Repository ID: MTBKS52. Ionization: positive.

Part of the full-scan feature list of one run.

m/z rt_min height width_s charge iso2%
483.239 13.53 2.7e2 11 1 -
511.189 13.53 1.0e2 7 2 -
270.084 13.55 1.2e2 12 - -
337.262 13.68 1.5e2 7 - -
417.215 13.71 1.3e2 22 - -
277.204 13.72 9.7e1 4 - -
336.307 13.73 1.9e2 7 - -
524.335 13.79 2.4e2 5 1 -
263.225 14.07 1.4e2 6 - -
337.258 14.08 1.6e2 5 1 -
263.229 14.08 1.5e2 6 - -
352.302 14.12 2.9e2 5 1 -
374.284 14.14 2.0e2 5 1 -
279.214 14.15 1.0e3 4 - -
335.134 14.15 4.3e2 4 1 41
280.223 14.15 3.1e2 4 - -
733.388 14.22 2.8e3 7 1 12
531.362 14.22 1.8e3 8 1 8
549.374 14.22 8.8e2 8 1 -
739.364 14.22 3.7e2 7 2 -
756.461 14.22 3.7e2 5 1 16
497.276 14.22 3.5e2 5 1 -
693.400 14.22 1.9e2 7 1 -
384.669 14.22 1.3e2 4 - -
498.279 14.22 1.1e2 5 - -
711.409 14.22 1.2e3 7 1 12
728.433 14.22 4.6e2 8 1 15
740.366 14.22 3.0e2 7 2 -
335.241 14.22 2.9e2 5 - -
693.407 14.22 1.8e2 5 - -
271.073 14.22 1.6e2 6 - -
741.355 14.22 1.3e2 8 - -
1443.764 14.22 1.1e2 6 1 -
742.439 14.23 2.4e2 8 1 23
384.169 14.27 3.1e2 8 2 -
739.865 14.27 2.4e2 2 - -
352.303 14.27 9.6e1 5 - -
271.180 14.28 1.7e2 8 - -
385.171 14.28 1.6e2 9 - -
813.323 14.28 1.6e2 8 1 57
263.228 14.28 1.0e2 3 - -
337.260 14.28 1.0e2 6 - -
433.220 14.28 1.0e2 6 - -
616.366 14.29 2.0e2 6 - -
672.372 14.29 1.0e2 5 - -
600.369 14.30 1.8e3 3 1 17
583.376 14.30 2.1e2 2 1 12
599.365 14.31 4.0e2 5 - -
617.375 14.31 4.0e2 5 1 -
633.366 14.31 3.5e2 4 1 -
615.357 14.31 1.6e2 4 - -
581.357 14.31 9.9e1 4 - -
270.084 14.52 1.4e2 18 - -
541.144 14.53 1.0e2 9 - -
311.244 14.54 2.6e2 19 - -
965.451 14.54 9.5e1 13 - -
465.230 14.55 7.5e2 18 1 -
505.218 14.55 3.8e2 18 1 -
539.153 14.55 2.2e2 17 - -
447.220 14.55 7.5e2 18 1 -
541.152 14.59 1.1e2 13 1 -
682.310 14.66 1.7e2 4 1 -
637.253 14.66 1.4e3 3 1 10
659.235 14.66 3.3e2 4 1 12
654.283 14.66 2.2e2 4 - -
737.303 14.66 1.4e2 3 1 -
529.354 14.67 1.6e2 6 - -
731.375 14.68 3.2e2 6 1 -
529.349 14.70 1.2e2 5 - -
873.442 14.81 1.9e2 3 - -
485.255 14.83 1.1e2 15 1 -
313.257 14.85 5.5e2 29 1 -
282.265 14.87 3.8e2 3 1 -
449.237 14.87 9.3e1 29 - -
467.246 14.88 1.3e2 24 1 -
302.963 14.92 9.7e1 2 - -
541.163 14.93 2.1e2 4 - -
541.168 14.97 2.0e2 22 - -
354.319 14.97 1.8e2 7 1 -
376.297 14.98 2.6e2 6 1 -
507.233 14.99 5.1e2 28 1 -
337.149 14.99 3.5e2 4 1 45
282.265 15.00 1.2e2 4 - -
314.259 15.00 1.2e2 5 - -
735.406 15.01 4.3e2 8 - -
336.310 15.03 1.2e2 6 - -
282.269 15.06 1.0e2 5 - -
141.984 15.07 9.7e1 5 - -
736.407 15.08 1.9e2 7 - -
533.389 15.08 9.4e1 6 - -
143.963 15.09 1.2e2 17 - -
184.983 15.10 1.3e2 35 - -
143.961 15.10 1.2e2 30 - -
111.019 15.14 8.2e2 57 - -
141.980 15.15 1.2e2 5 - -
139.990 15.16 2.2e2 46 - -
111.524 15.18 1.5e2 46 - -
112.018 15.20 4.3e2 52 - -
113.018 15.20 9.5e1 42 - -
591.215 15.22 2.1e2 5 1 -
